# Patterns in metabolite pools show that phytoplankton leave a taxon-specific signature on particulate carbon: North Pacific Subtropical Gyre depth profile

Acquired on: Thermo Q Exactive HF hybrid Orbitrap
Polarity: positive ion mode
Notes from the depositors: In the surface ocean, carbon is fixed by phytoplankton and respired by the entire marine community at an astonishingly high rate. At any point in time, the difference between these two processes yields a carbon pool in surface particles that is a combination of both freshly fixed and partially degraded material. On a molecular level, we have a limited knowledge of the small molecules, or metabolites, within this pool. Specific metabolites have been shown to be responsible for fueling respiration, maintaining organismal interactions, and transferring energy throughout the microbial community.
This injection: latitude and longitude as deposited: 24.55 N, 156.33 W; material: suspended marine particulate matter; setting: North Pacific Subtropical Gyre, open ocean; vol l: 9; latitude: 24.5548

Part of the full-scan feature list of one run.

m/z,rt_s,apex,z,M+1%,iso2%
326.194,640,6.4e4,1,21,-
285.167,640,4.0e4,-,-,-
91.030,642,4.0e4,-,-,-
730.496,642,4.6e4,1,39,-
190.050,643,1.5e5,1,10,-
95.050,643,1.0e5,-,-,-
277.180,643,7.6e4,-,-,-
205.086,643,6.1e4,-,-,-
430.889,643,3.9e4,-,-,-
199.988,643,3.9e5,-,-,-
216.095,643,4.3e4,-,-,-
131.035,644,6.0e4,-,-,-
336.311,644,4.9e4,-,-,-
341.267,644,6.6e4,1,22,-
319.285,644,4.8e4,-,-,-
475.298,645,4.6e4,1,40,-
131.035,645,6.3e4,-,-,-
199.988,646,3.7e5,-,-,-
275.258,646,4.9e4,1,25,-
136.062,646,5.1e5,1,4,-
127.039,646,1.9e5,-,-,-
141.047,646,1.1e5,-,-,-
95.050,646,9.1e4,-,-,-
111.044,646,5.5e4,-,-,-
126.055,646,4.6e4,-,-,-
123.049,650,5.3e5,-,-,-
199.988,651,3.5e5,-,-,-
389.112,651,4.1e4,-,-,-
156.991,653,1.1e5,-,-,-
199.988,654,3.7e5,-,-,-
256.264,654,5.7e4,-,-,-
127.039,655,7.7e4,-,-,-
141.047,655,5.0e4,-,-,-
224.012,656,2.1e5,-,-,-
190.050,656,1.6e5,1,11,-
219.175,656,6.1e4,1,22,-
149.024,656,6.5e5,1,8,-
91.055,656,2.8e5,1,7,-
482.406,656,9.8e4,1,28,-
205.086,656,9.6e4,-,-,-
358.202,656,1.9e5,1,21,-
335.126,656,1.4e5,1,20,-
319.152,656,1.3e5,1,30,-
438.380,657,1.9e5,1,25,-
443.335,657,1.0e5,1,26,-
421.353,658,4.3e4,1,35,-
297.243,658,4.2e4,-,-,-
394.353,659,2.5e5,1,24,-
399.309,659,1.1e5,1,21,-
377.326,659,9.0e4,1,22,-
339.308,659,6.2e4,1,26,-
129.536,659,4.7e4,-,-,-
788.538,659,4.6e4,1,43,-
355.282,659,1.3e5,1,20,-
350.327,659,1.1e5,1,22,-
343.227,659,4.7e4,-,-,-
199.988,661,3.5e5,-,-,-
519.220,661,9.6e4,1,30,15
554.257,661,4.2e4,1,27,-
156.991,663,1.1e5,-,-,-
130.522,666,8.5e4,-,-,-
214.986,667,4.2e4,-,-,-
688.625,667,4.0e4,1,57,-
100.113,668,3.1e5,-,-,-
94.546,669,1.1e5,-,-,-
95.050,669,9.8e4,-,-,-
216.096,669,5.2e4,-,-,-
143.061,669,1.2e5,-,-,-
94.547,669,8.1e4,-,-,-
199.988,669,3.6e5,1,3,-
211.988,669,4.3e4,-,-,-
194.022,670,6.9e4,-,-,-
349.274,671,1.2e5,1,21,-
156.991,671,1.1e5,-,-,-
299.258,673,6.5e4,-,-,-
199.988,674,3.6e5,-,-,-
846.579,675,4.6e4,1,47,-
199.988,676,3.5e5,-,-,-
496.422,677,8.6e4,1,28,-
123.046,677,7.4e4,-,-,-
156.991,678,1.0e5,-,-,-
452.395,679,1.8e5,1,23,-
457.351,679,1.0e5,1,24,-
435.369,679,5.0e4,1,27,-
408.369,680,2.2e5,1,22,-
413.324,680,8.8e4,1,31,-
391.342,680,8.5e4,1,33,-
369.298,682,6.9e4,1,19,-
130.035,682,6.4e4,-,-,-
364.342,682,5.4e4,1,25,-
123.046,684,8.5e4,-,-,-
212.986,685,6.3e4,-,-,-
123.046,688,7.7e4,-,-,-
156.991,688,9.5e4,-,-,-
554.427,690,3.9e4,-,-,-
156.991,691,9.8e4,-,-,-
510.401,693,4.2e4,1,33,-
95.050,693,8.8e4,-,-,-
466.374,695,4.4e4,1,29,-
130.534,696,6.3e5,-,-,-
123.046,696,7.8e4,-,-,-
216.096,698,4.5e4,-,-,-
156.991,699,9.9e4,-,-,-
422.348,699,3.9e4,1,25,-
256.264,701,1.7e5,1,16,-
223.989,702,2.7e5,-,-,-
317.314,702,5.8e4,1,19,-
199.988,702,3.3e5,-,-,-
284.295,702,6.6e4,1,24,-
216.096,702,4.8e4,-,-,-
111.021,705,2.6e5,-,-,-
284.331,706,5.7e4,1,26,-
481.235,708,7.4e4,-,-,-
441.243,708,2.5e5,1,15,10
476.280,708,2.3e5,1,21,8
504.311,708,8.7e4,1,28,-
459.253,708,6.3e4,1,21,-
156.991,709,8.5e4,-,-,-
123.046,709,7.3e4,-,-,-
131.035,709,7.3e4,-,-,-
199.988,711,3.0e5,-,-,-
519.370,712,4.6e4,1,19,-
123.046,713,6.9e4,-,-,-
409.314,713,4.9e5,1,23,3
425.288,714,2.5e5,1,22,-
420.332,714,1.3e5,1,24,-
403.306,714,9.4e4,1,23,-
171.138,714,8.6e4,-,-,-
270.316,717,6.0e4,1,19,-
123.046,718,7.0e4,-,-,-
156.991,721,8.1e4,-,-,-
188.564,721,3.9e4,-,-,-
548.391,724,7.2e4,2,64,-
216.096,725,4.0e4,-,-,-
156.991,726,9.9e4,-,-,-
593.367,727,7.3e4,1,47,-
609.341,727,3.9e4,1,34,-
604.385,727,4.5e4,1,48,-
111.021,728,2.4e5,-,-,-
312.677,728,6.4e4,-,-,-
156.991,733,8.0e4,-,-,-
577.412,734,7.4e4,2,68,-
123.046,734,5.1e4,-,-,-
271.275,737,3.3e5,1,15,-
123.046,737,6.1e4,-,-,-
156.991,738,7.9e4,-,-,-
123.046,739,5.4e4,-,-,-
156.991,741,7.9e4,-,-,-
284.295,743,1.0e5,1,23,-
606.432,743,8.2e4,2,63,-
156.991,745,7.4e4,-,-,-
123.046,745,5.7e4,-,-,-
156.991,751,7.3e4,-,-,-
635.454,753,9.5e4,2,64,-
554.177,753,5.1e4,1,42,28
123.046,753,5.2e4,-,-,-
156.991,755,7.4e4,-,-,-
156.991,758,7.7e4,-,-,-
215.980,759,2.0e5,1,7,-
123.046,759,5.6e4,-,-,-
216.095,760,4.1e4,-,-,-
664.474,761,8.4e4,2,77,-
655.961,761,4.6e4,2,69,-
384.348,764,2.1e5,1,27,-
338.342,764,1.6e5,1,24,-
156.991,768,6.3e4,-,-,-
123.046,768,4.7e4,-,-,-
693.495,769,7.6e4,2,78,-
156.991,769,6.8e4,-,-,-
123.046,774,4.9e4,-,-,-
216.096,774,4.3e4,-,-,-
169.141,774,1.3e5,-,-,-
216.095,775,4.9e4,-,-,-
192.062,775,1.1e5,1,8,16
156.991,775,7.1e4,-,-,-
118.069,776,5.4e4,-,-,-
714.003,776,4.1e4,2,70,-
722.516,777,7.8e4,2,83,-
371.316,777,6.8e4,1,32,-
123.046,777,4.5e4,-,-,-
216.096,778,4.4e4,-,-,-
156.991,781,6.8e4,-,-,-
123.046,781,4.0e4,-,-,-
215.090,782,7.2e4,-,-,-
751.537,783,6.8e4,2,81,-
743.024,783,4.3e4,2,68,-
156.991,784,6.5e4,-,-,-
111.021,785,2.1e5,-,-,-
216.096,786,4.1e4,-,-,-
123.046,788,4.4e4,-,-,-
156.991,790,6.2e4,-,-,-
628.195,790,4.9e4,1,50,38
780.558,790,6.0e4,2,95,-
123.046,793,4.1e4,-,-,-
156.991,794,6.0e4,-,-,-
809.579,797,5.1e4,2,87,-
156.991,801,5.9e4,-,-,-
838.600,803,4.1e4,2,95,-
156.991,807,5.4e4,-,-,-
123.046,809,4.3e4,-,-,-
